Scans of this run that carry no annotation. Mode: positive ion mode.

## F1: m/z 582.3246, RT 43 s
84.0425(10%) | 84.0805(23%) | 129.0675(12%) | 129.1017(65%) | 130.1045(5%) | 167.1144(4%) | 215.1378(16%) | 226.1450(4%) | 239.1515(5%) | 240.1329(12%) | 244.1294(4%) | 368.1979(6%) | 396.1913(4%) | 582.3275(100%)

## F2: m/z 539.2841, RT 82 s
84.0795(8%) | 117.0742(10%) | 127.0865(13%) | 129.1039(9%) | 155.0803(44%) | 203.1046(8%) | 215.1398(19%) | 268.1256(11%) | 325.1496(17%) | 373.1658(21%) | 385.2036(23%) | 482.2682(8%) | 521.2755(10%) | 539.2863(100%)

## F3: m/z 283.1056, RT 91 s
129.1027(11%) | 136.0684(9%) | 153.1084(15%) | 154.0608(10%) | 171.0812(11%) | 182.0829(14%) | 183.1461(10%) | 195.1053(13%) | 197.1291(16%) | 229.1536(15%) | 242.0972(9%) | 248.0853(16%) | 280.0912(10%) | 283.1092(100%)

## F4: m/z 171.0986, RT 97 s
86.1011(11%) | 86.9519(7%) | 129.0936(6%) | 129.9787(6%) | 132.0023(7%) | 143.0807(7%) | 144.0750(6%) | 148.9733(5%) | 152.1223(7%) | 171.0989(100%)

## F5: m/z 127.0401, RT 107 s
84.9593(26%) | 101.9858(7%) | 108.0439(9%) | 109.0284(10%) | 110.9767(6%) | 127.0380(100%)

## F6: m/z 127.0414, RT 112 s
84.9572(18%) | 108.0444(5%) | 109.0268(26%) | 109.0625(9%) | 127.0398(100%)

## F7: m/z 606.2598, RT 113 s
84.0410(21%) | 102.0576(25%) | 140.0698(60%) | 181.0605(48%) | 203.1024(88%) | 217.0785(25%) | 231.0957(94%) | 243.1355(38%) | 245.0782(84%) | 346.1223(67%) | 358.1583(31%) | 376.1682(58%) | 475.1650(100%) | 606.2669(91%)

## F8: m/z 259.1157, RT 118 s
82.0646(8%) | 84.0808(12%) | 110.0727(12%) | 118.0691(14%) | 128.9700(8%) | 130.0679(10%) | 130.9996(10%) | 143.0762(12%) | 168.0780(14%) | 188.1529(12%) | 231.1121(9%) | 235.0480(15%) | 241.1450(10%) | 259.1145(100%)

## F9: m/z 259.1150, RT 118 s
86.0946(25%) | 129.0955(12%) | 130.0412(12%) | 130.0631(13%) | 136.0741(13%) | 143.9869(13%) | 146.0693(11%) | 156.0803(13%) | 167.0962(9%) | 171.0652(9%) | 188.0990(9%) | 219.0552(11%) | 242.1142(9%) | 259.1149(100%)

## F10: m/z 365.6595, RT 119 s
84.0794(35%) | 106.0448(28%) | 115.0875(46%) | 136.0779(100%) | 137.0716(30%) | 140.0803(29%) | 145.0615(41%) | 165.0516(52%) | 173.0555(46%) | 182.0829(82%) | 281.0769(35%) | 285.1328(35%) | 308.1441(48%) | 342.6802(28%)

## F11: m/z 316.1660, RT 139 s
86.0957(11%) | 104.0517(19%) | 112.0874(11%) | 115.0864(4%) | 129.1017(5%) | 183.1232(12%) | 188.0947(17%) | 195.0750(5%) | 200.1516(11%) | 213.0871(11%) | 227.1117(5%) | 229.1550(33%) | 272.1353(100%) | 273.1375(10%)

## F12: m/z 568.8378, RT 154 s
86.0956(9%) | 115.0859(4%) | 129.1021(10%) | 133.0600(5%) | 197.1277(3%) | 198.1241(7%) | 213.0865(9%) | 226.1190(19%) | 227.1210(3%) | 230.1134(100%) | 231.1142(11%) | 329.1804(4%) | 339.2054(6%) | 468.2451(5%)

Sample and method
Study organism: Homo sapiens
Acquired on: maXis
Study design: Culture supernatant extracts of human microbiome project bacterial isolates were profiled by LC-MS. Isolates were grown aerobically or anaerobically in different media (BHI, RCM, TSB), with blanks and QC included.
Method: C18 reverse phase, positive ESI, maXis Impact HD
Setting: aerobic
Medium: reinforced clostridial medium
Strain: Bacillus smithii 7 3 47FAA
Material: culture supernatant
Extract: SPE, 100% methanol elution
Title: HMP cultures full set
